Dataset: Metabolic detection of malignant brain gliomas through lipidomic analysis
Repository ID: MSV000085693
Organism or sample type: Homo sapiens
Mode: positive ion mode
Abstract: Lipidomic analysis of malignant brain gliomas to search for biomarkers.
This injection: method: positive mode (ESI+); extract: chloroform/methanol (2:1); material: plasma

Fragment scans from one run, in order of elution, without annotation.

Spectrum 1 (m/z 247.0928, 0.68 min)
peak_mz = [58.0659, 59.0692, 60.0728, 61.0697, 80.9486, 96.9223, 126.1281, 127.1248, 128.1349, 129.1315, 130.0632, 130.1416, 131.1384, 132.0699, 134.0766, 148.0735, 150.0807, 186.9121, 188.1603, 230.1705]
i = [16, 17, 22, 13, 48, 23, 837, 297, 771, 507, 34, 999, 550, 28, 26, 19, 14, 20, 14, 80]

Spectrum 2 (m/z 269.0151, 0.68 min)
peak_mz = [62.9827, 69.0343, 80.9486, 82.9456, 85.0113, 87.0270, 90.0015, 90.9772, 92.0171, 97.0112, 115.0217, 136.0620, 142.0325, 143.0164, 160.0430, 161.0263, 164.9303, 222.8889, 251.0524, 252.0359]
i = [12, 16, 148, 263, 31, 72, 16, 33, 55, 11, 415, 11, 22, 58, 156, 19, 999, 48, 23, 30]

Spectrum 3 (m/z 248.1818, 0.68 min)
peak_mz = [60.0663, 60.0728, 80.9484, 126.1281, 127.1248, 128.1349, 129.1317, 130.0631, 130.1417, 131.1384, 132.0697, 132.1420, 134.0764, 148.0737, 150.0804, 230.1707, 248.1810]
i = [6, 7, 11, 146, 121, 157, 226, 19, 262, 260, 12, 8, 11, 6, 6, 8, 999]

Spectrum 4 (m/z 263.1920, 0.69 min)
peak_mz = [60.0664, 62.9826, 80.9486, 82.9458, 87.0559, 127.0506, 127.1251, 128.0476, 129.0576, 129.1318, 130.1416, 131.1385, 142.9483, 164.9303, 230.1700, 244.8964, 245.1814, 263.1919]
i = [11, 27, 30, 41, 11, 20, 121, 10, 20, 310, 232, 346, 132, 999, 31, 35, 123, 451]

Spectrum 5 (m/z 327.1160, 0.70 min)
peak_mz = [59.0612, 60.0564, 80.9486, 82.9456, 83.0222, 138.9066, 140.9039, 142.9482, 144.0632, 164.9302, 191.0407, 198.8624, 200.8595, 206.8756, 208.8729, 212.9721]
i = [540, 20, 999, 512, 19, 27, 30, 30, 26, 316, 14, 36, 22, 28, 17, 14]

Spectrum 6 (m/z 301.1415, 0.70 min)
peak_mz = [59.0613, 62.9827, 80.9486, 82.9457, 89.0605, 90.9775, 96.9225, 102.0920, 104.9928, 107.9673, 114.8938, 127.1254, 129.1325, 131.1388, 142.9484, 158.9644, 164.9305, 180.9047, 186.0741, 186.9124, 261.0873, 301.1423]
i = [27, 44, 281, 555, 21, 24, 808, 19, 91, 45, 20, 21, 59, 59, 21, 22, 999, 56, 616, 101, 102, 864]

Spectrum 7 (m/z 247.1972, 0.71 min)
peak_mz = [80.9486, 126.1281, 127.1247, 128.1348, 129.1314, 130.1416, 131.1384, 206.8757, 230.1704, 247.1975]
i = [999, 117, 28, 113, 54, 135, 55, 35, 13, 175]

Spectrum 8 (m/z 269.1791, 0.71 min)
peak_mz = [80.9486, 82.9456, 115.0217, 160.0429, 208.8728, 269.1796]
i = [999, 552, 48, 19, 102, 68]

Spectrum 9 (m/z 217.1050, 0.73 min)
peak_mz = [59.0613, 80.9486, 90.9774, 217.1049]
i = [162, 100, 17, 999]

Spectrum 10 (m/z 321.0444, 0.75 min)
peak_mz = [80.9486, 82.9457, 96.9223, 135.0033, 164.9305, 186.0740, 187.0578, 263.1485, 303.1410, 321.0437]
i = [57, 21, 7, 31, 17, 58, 5, 11, 12, 999]

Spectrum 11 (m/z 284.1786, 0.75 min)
peak_mz = [59.0613, 64.9783, 80.9486, 87.0270, 90.9773, 92.0171, 96.9225, 98.9195, 115.0217, 123.0421, 143.0165, 158.9644, 160.0433, 164.9310, 175.0421, 209.0780, 223.1058, 223.1416, 243.1107, 244.1136, 266.0512, 284.1793]
i = [28, 21, 662, 36, 79, 16, 62, 51, 145, 11, 19, 39, 25, 38, 15, 14, 22, 14, 138, 13, 16, 999]

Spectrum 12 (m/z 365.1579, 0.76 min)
peak_mz = [59.0612, 62.9825, 80.9486, 82.9456, 96.9225, 98.9196, 112.8963, 164.9305, 180.9041, 180.9910, 181.0949, 186.0741, 187.0691, 196.8655, 198.8618, 203.0079, 206.8756, 291.0450, 297.0203, 306.0438, 347.1687, 365.1573]
i = [22, 12, 753, 108, 67, 30, 38, 25, 35, 73, 100, 107, 21, 38, 27, 26, 95, 12, 22, 64, 24, 999]

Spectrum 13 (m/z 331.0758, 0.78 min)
peak_mz = [80.9485, 82.9457, 147.0532, 148.0569, 162.0767, 163.0802, 164.9304, 263.1480, 288.9814, 289.9844, 331.0762]
i = [16, 15, 999, 168, 131, 27, 29, 13, 387, 90, 650]

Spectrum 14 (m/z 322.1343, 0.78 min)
peak_mz = [80.9486, 168.1021, 186.0738, 187.0583, 247.1567, 280.0432, 322.1349]
i = [297, 15, 75, 61, 13, 40, 999]

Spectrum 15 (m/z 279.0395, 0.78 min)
peak_mz = [57.0708, 59.0613, 80.9486, 82.9456, 90.9773, 98.9760, 110.0968, 121.0289, 149.0236, 150.0267, 150.9327, 164.9303, 177.0189, 191.1046, 205.0843, 210.8702, 221.1150, 279.0397]
i = [37, 51, 192, 370, 46, 13, 13, 11, 999, 22, 12, 168, 18, 14, 29, 37, 32, 318]

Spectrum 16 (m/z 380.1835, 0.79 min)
peak_mz = [59.0612, 60.0565, 80.9486, 82.9456, 96.9224, 135.0030, 186.0733, 193.0834, 194.9955, 196.8654, 199.0614, 209.0781, 214.0843, 215.0868, 251.1250, 254.8228, 321.0962, 321.1316, 321.1669, 322.1364, 334.2345, 380.1821]
i = [15, 13, 271, 67, 13, 30, 13, 30, 11, 13, 46, 13, 434, 13, 14, 14, 11, 227, 15, 47, 15, 999]

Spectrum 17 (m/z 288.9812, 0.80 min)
peak_mz = [80.9486, 147.0531, 148.0572, 162.0766, 206.8756, 288.9813]
i = [184, 999, 30, 129, 27, 128]

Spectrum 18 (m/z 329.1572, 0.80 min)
peak_mz = [80.9487, 123.0420, 147.0531, 162.0766, 164.9303, 181.0838, 183.0634, 197.1153, 255.1208, 288.9812, 329.1569]
i = [12, 12, 999, 143, 21, 13, 10, 12, 12, 378, 41]

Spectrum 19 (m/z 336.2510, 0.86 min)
peak_mz = [59.0613, 71.8768, 88.1130, 104.0400, 123.0418, 167.8739, 180.9291, 220.1783, 336.2516]
i = [257, 5, 11, 6, 8, 6, 6, 12, 999]

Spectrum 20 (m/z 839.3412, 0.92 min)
peak_mz = [87.9936, 88.1126, 140.0273, 383.2084, 425.1363, 426.1389, 437.1945, 438.1975, 446.8416, 453.1681, 454.1713, 459.4710, 499.3275, 747.6678, 753.0377]
i = [13, 83, 16, 17, 339, 28, 575, 107, 16, 999, 147, 17, 18, 18, 15]

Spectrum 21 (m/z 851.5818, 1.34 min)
peak_mz = [59.0613, 102.1284, 851.5848]
i = [999, 113, 124]

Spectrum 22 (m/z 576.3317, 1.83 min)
peak_mz = [69.0344, 83.0501, 85.0291, 88.1129, 91.0551, 107.0862, 111.0446, 117.0705, 119.0860, 120.0892, 129.0547, 133.0652, 135.0809, 235.1470, 263.1280, 307.1183, 397.2025, 411.1812, 531.2759, 532.2787]
i = [23, 21, 16, 10, 23, 18, 21, 12, 999, 44, 13, 148, 33, 20, 58, 15, 34, 12, 89, 15]

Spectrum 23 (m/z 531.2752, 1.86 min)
peak_mz = [57.0708, 69.0345, 83.0499, 89.0604, 91.0550, 111.0445, 119.0860, 120.0893, 121.0650, 133.0652, 133.0861, 133.1015, 217.0996, 235.1103, 263.1280, 281.0711, 349.1843, 487.2389]
i = [15, 15, 18, 24, 41, 15, 999, 40, 15, 143, 11, 43, 12, 21, 13, 14, 12, 19]

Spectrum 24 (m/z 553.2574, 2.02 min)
peak_mz = [59.0613, 88.1128, 89.1158, 304.1852, 419.1837, 553.2570]
i = [22, 528, 17, 18, 83, 999]

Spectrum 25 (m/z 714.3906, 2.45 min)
peak_mz = [57.0708, 83.0500, 147.1169, 175.0157, 181.0265, 189.0316, 227.0471, 257.0582, 283.1095, 313.1199, 369.1829, 370.1845, 543.1917, 557.2047, 599.2533, 600.2534, 613.2711, 655.3160, 656.3215, 669.3329, 670.3342, 697.3611]
i = [48, 784, 95, 173, 999, 177, 292, 85, 138, 704, 662, 47, 266, 243, 223, 45, 400, 484, 93, 992, 131, 269]

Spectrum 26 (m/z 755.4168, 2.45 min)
peak_mz = [59.0613, 60.0647, 88.1128, 755.4178]
i = [999, 12, 176, 135]

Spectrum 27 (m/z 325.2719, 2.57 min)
peak_mz = [58.8936, 149.0238, 150.0270, 196.8420, 269.7971, 301.8895, 325.2719]
i = [21, 403, 45, 30, 31, 27, 999]

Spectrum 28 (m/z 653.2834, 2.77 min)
peak_mz = [57.0708, 100.0820, 147.1168, 166.9751, 190.8136, 214.2292, 306.3315, 309.2786, 310.2830, 393.0866, 396.0679, 499.0540, 525.1719, 581.2393, 597.8820, 637.3052]
i = [65, 70, 92, 64, 62, 63, 72, 404, 79, 66, 63, 70, 107, 94, 77, 999]

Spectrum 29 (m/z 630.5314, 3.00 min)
peak_mz = [59.0612, 74.0608, 92.9504, 209.1508, 229.8093, 268.9901, 364.2805, 390.9974, 463.6694, 475.4033, 518.4026, 630.5299]
i = [178, 115, 72, 175, 75, 77, 82, 77, 90, 94, 150, 999]

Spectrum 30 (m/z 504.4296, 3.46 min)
peak_mz = [59.0613, 82.8865, 102.1284, 164.0835, 165.0914, 282.7327, 428.3658, 429.3708, 446.3790]
i = [999, 35, 43, 220, 473, 47, 887, 81, 52]

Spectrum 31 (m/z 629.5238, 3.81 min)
peak_mz = [79.8875, 92.0923, 98.0969, 105.8784, 140.1071, 173.2088, 209.1511, 269.3272, 277.2137, 289.2126, 320.8831, 321.2764, 363.2748, 388.2821, 431.3386, 432.3407, 475.3994, 487.3972, 517.3959, 543.4678, 563.3394, 629.5229]
i = [24, 49, 63, 24, 326, 25, 154, 31, 36, 37, 28, 57, 162, 161, 313, 37, 149, 29, 211, 43, 33, 999]

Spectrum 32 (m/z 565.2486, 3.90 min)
peak_mz = [57.0708, 86.0974, 104.1076, 125.0000, 141.0704, 143.0862, 147.0212, 147.1172, 159.0811, 175.0155, 184.0737, 205.0419, 215.1432, 223.0523, 241.0637, 271.2065, 279.1149, 335.1768, 453.1227, 509.1870, 510.1859, 565.2496]
i = [392, 172, 861, 96, 81, 49, 98, 96, 165, 85, 198, 43, 196, 999, 207, 197, 390, 195, 252, 727, 93, 327]

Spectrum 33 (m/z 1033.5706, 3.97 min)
peak_mz = [73.9688, 189.0176, 301.1418, 413.2672, 643.2933, 644.2963, 685.3283, 780.4460, 830.3373, 902.5497]
i = [18, 21, 70, 886, 999, 167, 21, 22, 21, 24]

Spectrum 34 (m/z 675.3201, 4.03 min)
peak_mz = [126.0157, 137.8239, 151.8342, 165.0308, 321.3732, 323.1397, 353.1890, 540.8697, 569.6730, 651.2493, 675.3202]
i = [17, 18, 16, 133, 19, 38, 80, 17, 20, 19, 999]

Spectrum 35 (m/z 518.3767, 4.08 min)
peak_mz = [55.9866, 57.0709, 59.0613, 63.9120, 74.9510, 92.0850, 106.0647, 249.0678, 293.0294, 305.1301, 361.1932, 362.1969, 417.2550, 473.3184, 474.3217, 485.8325]
i = [32, 47, 173, 36, 37, 90, 39, 283, 46, 519, 999, 82, 565, 803, 72, 44]

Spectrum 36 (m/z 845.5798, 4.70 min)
peak_mz = [106.9309, 161.0966, 163.1127, 177.1105, 179.1072, 184.0732, 203.1429, 217.1590, 219.1746, 220.1778, 260.1659, 346.1765, 371.0050, 564.3460, 845.5766]
i = [12, 28, 18, 13, 26, 21, 53, 162, 999, 86, 130, 96, 17, 112, 50]

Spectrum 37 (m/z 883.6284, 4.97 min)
peak_mz = [92.0914, 92.1082, 115.9606, 127.1122, 176.9464, 189.0168, 301.1416, 323.9230, 327.2536, 349.2347, 413.2671, 414.2715, 421.3432, 493.3514, 494.3534, 767.1141]
i = [61, 22, 25, 100, 27, 41, 102, 27, 201, 30, 999, 152, 32, 786, 39, 32]

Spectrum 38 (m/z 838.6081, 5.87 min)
peak_mz = [60.0817, 80.0649, 82.0927, 86.0971, 92.0836, 125.0007, 184.0738, 195.8528, 315.9895, 357.0057, 390.1839, 618.4393, 780.5588, 781.5521, 786.8749]
i = [16, 14, 14, 172, 30, 81, 999, 19, 16, 18, 17, 20, 121, 18, 18]

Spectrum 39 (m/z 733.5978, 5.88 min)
peak_mz = [60.0817, 84.8671, 86.0971, 117.0702, 125.0002, 184.0738, 372.1593, 377.8674, 397.8596, 602.5713, 675.5447]
i = [33, 26, 176, 31, 107, 999, 26, 27, 27, 26, 54]

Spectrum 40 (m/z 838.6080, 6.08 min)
peak_mz = [60.0817, 86.0972, 94.0896, 104.0449, 125.0004, 139.8158, 184.0737, 196.8392, 381.3624, 571.7567, 717.0294, 743.5263, 780.5532, 796.3195]
i = [20, 135, 18, 18, 85, 19, 999, 19, 19, 25, 21, 22, 145, 24]

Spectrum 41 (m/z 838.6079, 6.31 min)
peak_mz = [60.0817, 66.9536, 73.0024, 76.9887, 83.0046, 84.1115, 86.0973, 120.1084, 125.0005, 181.2035, 184.0739, 185.0774, 627.7220, 780.5529, 781.5565]
i = [26, 11, 10, 10, 10, 11, 159, 12, 108, 12, 999, 24, 14, 153, 28]

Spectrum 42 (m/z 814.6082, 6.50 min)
peak_mz = [60.0817, 86.0972, 125.0004, 184.0738, 185.0770, 756.5533, 757.5578]
i = [31, 169, 86, 999, 28, 140, 38]

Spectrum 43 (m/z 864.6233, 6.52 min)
peak_mz = [60.0817, 71.0741, 86.0972, 107.9321, 124.1632, 125.0003, 184.0739, 379.3061, 433.2806, 806.5707, 807.5770]
i = [37, 14, 150, 12, 11, 80, 999, 10, 12, 171, 24]

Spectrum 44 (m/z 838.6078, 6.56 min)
peak_mz = [60.0817, 86.0971, 125.0001, 184.0737, 185.0781, 780.5557, 781.5536]
i = [31, 149, 107, 999, 15, 133, 26]

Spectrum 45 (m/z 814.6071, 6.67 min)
peak_mz = [60.0817, 86.0972, 92.0912, 125.0002, 184.0738, 185.0776, 756.5545, 757.5627]
i = [32, 134, 15, 65, 999, 15, 161, 25]

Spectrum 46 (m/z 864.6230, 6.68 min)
peak_mz = [60.0817, 86.0971, 125.0002, 184.0738, 184.1382, 185.0769, 545.6503, 806.5695, 807.5760]
i = [36, 176, 80, 999, 11, 21, 12, 158, 18]

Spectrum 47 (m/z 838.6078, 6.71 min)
peak_mz = [60.0817, 86.0972, 125.0003, 184.0738, 185.0773, 780.5554, 781.5587]
i = [37, 162, 84, 999, 25, 172, 38]

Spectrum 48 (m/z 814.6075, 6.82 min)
peak_mz = [60.0817, 86.0972, 104.1076, 125.0002, 184.0737, 185.0778, 756.5540, 757.5585]
i = [38, 163, 11, 98, 999, 24, 155, 38]

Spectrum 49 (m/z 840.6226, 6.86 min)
peak_mz = [60.0817, 86.0971, 104.1075, 125.0001, 184.0737, 185.0769, 782.5709, 783.5734]
i = [35, 167, 15, 87, 999, 19, 139, 35]

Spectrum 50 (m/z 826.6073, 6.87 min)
peak_mz = [66.9073, 66.9124, 86.0972, 123.8946, 125.0002, 184.0737, 312.6834, 519.9368, 717.1229, 768.5568, 769.5504]
i = [12, 12, 147, 14, 101, 999, 18, 20, 17, 149, 27]

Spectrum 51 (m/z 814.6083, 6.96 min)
peak_mz = [60.0816, 86.0971, 103.9708, 125.0003, 184.0738, 239.8259, 293.2908, 311.2550, 365.0921, 756.5574, 757.5528]
i = [26, 150, 15, 82, 999, 14, 16, 15, 15, 144, 29]

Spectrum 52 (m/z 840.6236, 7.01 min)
peak_mz = [60.0816, 71.0545, 77.1065, 86.0971, 125.0002, 184.0738, 649.9235, 672.6052, 782.5717, 783.5812, 836.5098]
i = [27, 13, 14, 195, 82, 999, 17, 17, 172, 21, 20]

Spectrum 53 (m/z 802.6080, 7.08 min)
peak_mz = [60.0817, 71.0740, 77.1085, 86.0972, 92.0845, 125.0005, 184.0738, 185.0770, 399.7349, 413.2684, 702.0810, 705.0159, 712.5437, 744.5567]
i = [22, 13, 10, 190, 22, 100, 999, 19, 11, 15, 12, 12, 14, 165]

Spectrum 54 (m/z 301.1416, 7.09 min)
peak_mz = [106.0657, 128.8348, 301.1421]
i = [107, 47, 999]

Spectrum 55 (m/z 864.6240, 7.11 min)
peak_mz = [60.0818, 86.0973, 125.0006, 146.9829, 184.0739, 185.0768, 281.7155, 696.3779, 806.5724, 807.5740, 826.1812]
i = [13, 188, 87, 11, 999, 18, 10, 11, 132, 19, 11]

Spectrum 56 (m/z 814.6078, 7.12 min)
peak_mz = [60.0817, 86.0972, 104.1076, 125.0003, 184.0738, 185.0774, 756.5557, 757.5603]
i = [30, 161, 13, 85, 999, 22, 141, 36]

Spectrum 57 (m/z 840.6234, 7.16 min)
peak_mz = [60.0818, 86.0971, 98.9849, 104.1080, 124.9999, 184.0738, 185.0760, 782.5718, 783.5751]
i = [16, 145, 13, 12, 76, 999, 17, 128, 29]

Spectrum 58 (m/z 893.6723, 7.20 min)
peak_mz = [71.0739, 86.0971, 125.0000, 184.0738, 185.0777, 476.0540, 806.5701, 807.5708]
i = [11, 147, 103, 999, 13, 11, 160, 17]

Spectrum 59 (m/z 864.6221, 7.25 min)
peak_mz = [60.0817, 86.0972, 104.1077, 125.0002, 184.0737, 185.0774, 806.5705, 807.5743]
i = [32, 164, 11, 85, 999, 25, 159, 44]

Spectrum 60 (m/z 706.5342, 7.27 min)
peak_mz = [60.0817, 71.0739, 86.0972, 87.1004, 98.9848, 104.1077, 125.0002, 126.0036, 184.0738, 185.0774, 186.0782, 706.5342]
i = [43, 17, 200, 33, 11, 14, 105, 11, 999, 218, 109, 23]

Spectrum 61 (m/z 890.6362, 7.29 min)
peak_mz = [71.0737, 86.0972, 104.1076, 125.0002, 184.0738, 185.0773, 832.5859, 833.5883]
i = [14, 174, 16, 94, 999, 29, 156, 45]

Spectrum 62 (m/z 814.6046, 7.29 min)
peak_mz = [60.0817, 71.0738, 86.0972, 104.1076, 125.0002, 184.0738, 185.0766, 756.5533, 757.5612]
i = [38, 11, 146, 10, 87, 999, 14, 160, 18]

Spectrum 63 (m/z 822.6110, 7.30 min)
peak_mz = [60.0816, 86.0972, 104.1076, 125.0002, 184.0737, 542.4904, 725.5538, 764.5620, 765.5621]
i = [16, 201, 11, 81, 999, 38, 39, 106, 30]
